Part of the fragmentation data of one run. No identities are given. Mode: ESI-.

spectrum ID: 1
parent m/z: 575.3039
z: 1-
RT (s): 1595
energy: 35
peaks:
"531.326","100"
"487.387","16"
"545.317","7"
"501.377","6"
"513.446","6"
"557.289","3"
END

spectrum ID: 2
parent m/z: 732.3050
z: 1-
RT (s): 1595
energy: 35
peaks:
"714.314","100"
"467.229","11"
"369.304","6"
"696.254","6"
END

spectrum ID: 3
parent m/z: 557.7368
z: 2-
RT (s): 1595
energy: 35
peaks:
"548.946","100"
"540.117","40"
"540.884","4"
"728.481","4"
"526.813","4"
"630.413","3"
"369.312","3"
"467.336","2"
END

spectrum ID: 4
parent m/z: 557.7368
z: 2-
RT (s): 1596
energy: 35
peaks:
"549.003","100"
"540.160","22"
"540.926","10"
"549.899","6"
"526.987","5"
"369.328","2"
"728.357","2"
END

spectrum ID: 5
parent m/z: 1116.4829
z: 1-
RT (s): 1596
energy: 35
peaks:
"1099.496","100"
"1100.468","50"
"1098.471","41"
"1081.438","24"
"1082.561","14"
"1080.343","7"
"1055.391","7"
"1054.396","5"
"1037.555","5"
"1073.622","5"
"1056.589","3"
"467.279","2"
"485.303","2"
"728.324","2"
END

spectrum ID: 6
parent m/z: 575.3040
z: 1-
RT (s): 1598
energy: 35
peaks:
"531.335","100"
"487.333","19"
"545.393","7"
"501.352","6"
"557.302","4"
"513.358","4"
END

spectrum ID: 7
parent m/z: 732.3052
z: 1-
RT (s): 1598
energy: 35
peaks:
"714.370","100"
"467.235","10"
"369.321","6"
"696.367","5"
END

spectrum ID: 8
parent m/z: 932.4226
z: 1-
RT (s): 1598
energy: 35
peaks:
"888.409","100"
"844.511","10"
"759.513","2"
END

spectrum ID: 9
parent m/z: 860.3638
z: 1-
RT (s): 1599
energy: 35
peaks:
"843.402","100"
"842.416","72"
"844.486","33"
"825.424","23"
"824.346","12"
"826.304","7"
"799.399","7"
"798.291","6"
"369.358","3"
"782.365","3"
"816.739","3"
"613.468","3"
"595.250","3"
"781.363","2"
END

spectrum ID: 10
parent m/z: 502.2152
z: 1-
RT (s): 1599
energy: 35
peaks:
"485.270","100"
"484.254","67"
"467.333","13"
"468.330","10"
"370.297","9"
"369.233","6"
"466.310","3"
END

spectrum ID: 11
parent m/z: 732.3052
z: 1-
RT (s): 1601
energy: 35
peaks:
"714.366","100"
"467.227","10"
"369.314","7"
"696.316","4"
END

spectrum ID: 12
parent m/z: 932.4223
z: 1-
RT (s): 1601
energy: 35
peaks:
"888.488","100"
"844.444","11"
"759.508","3"
END

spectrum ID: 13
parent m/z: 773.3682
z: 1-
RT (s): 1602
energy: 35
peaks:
"729.423","100"
"730.435","71"
"685.420","12"
"755.471","12"
"711.399","10"
"686.477","7"
"756.447","6"
"712.520","6"
"699.489","5"
"557.298","4"
"672.516","4"
"743.438","4"
"354.292","4"
"384.362","3"
END

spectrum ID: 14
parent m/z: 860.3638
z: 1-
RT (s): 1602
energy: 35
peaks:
"843.410","100"
"842.396","59"
"844.393","38"
"825.355","15"
"824.443","10"
"799.404","9"
"826.381","6"
"798.453","5"
"467.156","4"
"816.342","3"
"781.428","3"
"595.392","2"
END

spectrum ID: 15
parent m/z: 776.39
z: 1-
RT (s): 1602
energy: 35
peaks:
"731.406","100"
"757.363","61"
"732.475","52"
"758.418","28"
"713.450","20"
"587.398","20"
"714.464","15"
"745.374","14"
"687.435","12"
"543.353","8"
"688.434","7"
"701.446","7"
"746.388","6"
"674.404","5"
END

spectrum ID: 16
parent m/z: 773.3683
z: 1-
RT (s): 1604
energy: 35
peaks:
"729.400","100"
"685.500","10"
"711.435","9"
"755.372","8"
"699.526","5"
"672.422","4"
"354.393","3"
"667.467","2"
END

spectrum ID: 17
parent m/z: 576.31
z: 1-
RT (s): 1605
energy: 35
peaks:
"531.325","100"
"532.403","27"
"487.363","13"
"545.363","7"
"513.342","4"
"501.403","4"
"557.331","4"
"488.382","3"
"546.492","2"
END

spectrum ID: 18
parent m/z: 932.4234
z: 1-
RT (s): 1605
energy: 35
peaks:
"888.427","100"
"844.493","10"
"870.383","2"
END

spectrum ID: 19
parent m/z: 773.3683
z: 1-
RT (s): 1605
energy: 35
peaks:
"729.427","100"
"730.524","49"
"755.439","10"
"685.374","8"
"711.556","7"
"712.477","6"
"756.429","5"
"354.365","4"
"686.463","4"
"672.518","4"
"699.501","3"
"700.423","3"
"667.494","2"
"673.499","2"
END

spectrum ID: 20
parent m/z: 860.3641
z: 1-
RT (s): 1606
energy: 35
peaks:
"843.384","100"
"842.402","71"
"844.365","28"
"825.376","18"
"824.375","12"
"799.454","8"
"798.588","6"
"826.464","4"
"369.264","2"
"816.387","2"
END

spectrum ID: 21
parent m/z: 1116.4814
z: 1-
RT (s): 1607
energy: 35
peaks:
"1099.450","100"
"1098.438","75"
"1081.464","33"
"1080.463","12"
"1054.486","9"
"1055.427","8"
"1072.445","7"
"630.371","4"
"727.839","4"
"1037.574","3"
"1036.578","3"
"728.570","3"
"467.113","3"
"710.532","2"
END

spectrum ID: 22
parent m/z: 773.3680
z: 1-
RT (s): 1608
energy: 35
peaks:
"729.404","100"
"685.473","11"
"755.528","10"
"711.491","10"
"699.559","3"
"672.416","3"
"743.349","3"
"557.359","2"
"667.498","2"
END

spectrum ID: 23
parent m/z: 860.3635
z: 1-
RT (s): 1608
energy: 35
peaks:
"842.410","100"
"843.361","81"
"825.437","19"
"824.265","18"
"798.407","9"
"799.358","8"
"467.330","4"
"816.424","3"
"780.393","3"
"781.507","3"
"369.323","2"
END

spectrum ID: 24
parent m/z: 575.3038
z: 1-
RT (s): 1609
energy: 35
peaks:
"531.341","100"
"532.395","23"
"487.365","14"
"545.400","8"
"501.320","5"
"513.306","5"
"557.310","4"
"488.488","3"
"502.381","2"
END

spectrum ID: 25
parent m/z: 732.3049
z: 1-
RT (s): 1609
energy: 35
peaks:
"714.358","100"
"715.344","35"
"467.261","9"
"369.227","5"
"696.311","4"
END

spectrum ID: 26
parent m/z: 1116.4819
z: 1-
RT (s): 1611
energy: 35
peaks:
"1099.437","100"
"1098.479","72"
"1081.505","28"
"1080.399","13"
"1054.497","9"
"1072.561","8"
"1055.540","7"
"1036.461","4"
"728.380","3"
"1100.038","3"
"1063.459","3"
"613.413","3"
"1037.616","3"
"586.371","2"
END

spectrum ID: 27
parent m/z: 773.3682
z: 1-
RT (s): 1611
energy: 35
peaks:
"729.440","100"
"711.374","12"
"755.387","11"
"685.432","11"
"699.437","5"
"672.516","4"
"354.337","4"
"743.332","3"
"557.326","2"
END

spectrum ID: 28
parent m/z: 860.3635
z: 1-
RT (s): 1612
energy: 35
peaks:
"842.394","100"
"843.375","88"
"825.457","17"
"824.375","17"
"799.333","10"
"798.255","9"
"467.298","5"
"781.409","4"
"595.288","3"
"816.511","3"
"613.279","3"
"369.225","3"
END

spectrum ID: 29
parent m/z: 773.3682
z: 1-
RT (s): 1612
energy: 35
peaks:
"731.441","100"
"730.530","97"
"757.503","44"
"687.424","19"
"713.599","18"
"745.341","17"
"712.822","14"
"587.390","13"
"756.745","12"
"674.471","10"
"543.267","8"
"686.483","7"
"727.458","6"
"701.420","6"
END

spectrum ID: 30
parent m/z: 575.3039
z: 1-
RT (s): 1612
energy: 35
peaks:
"531.350","100"
"532.416","26"
"487.372","13"
"545.383","8"
"501.361","5"
"557.321","4"
"513.328","4"
"488.445","3"
"546.430","2"
END

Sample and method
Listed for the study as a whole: food metagenome, blank sample
Instrument: LTQ-FT (Thermo Fisher Scientific)
Run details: organism: food metagenome; food: Yogurt
Study: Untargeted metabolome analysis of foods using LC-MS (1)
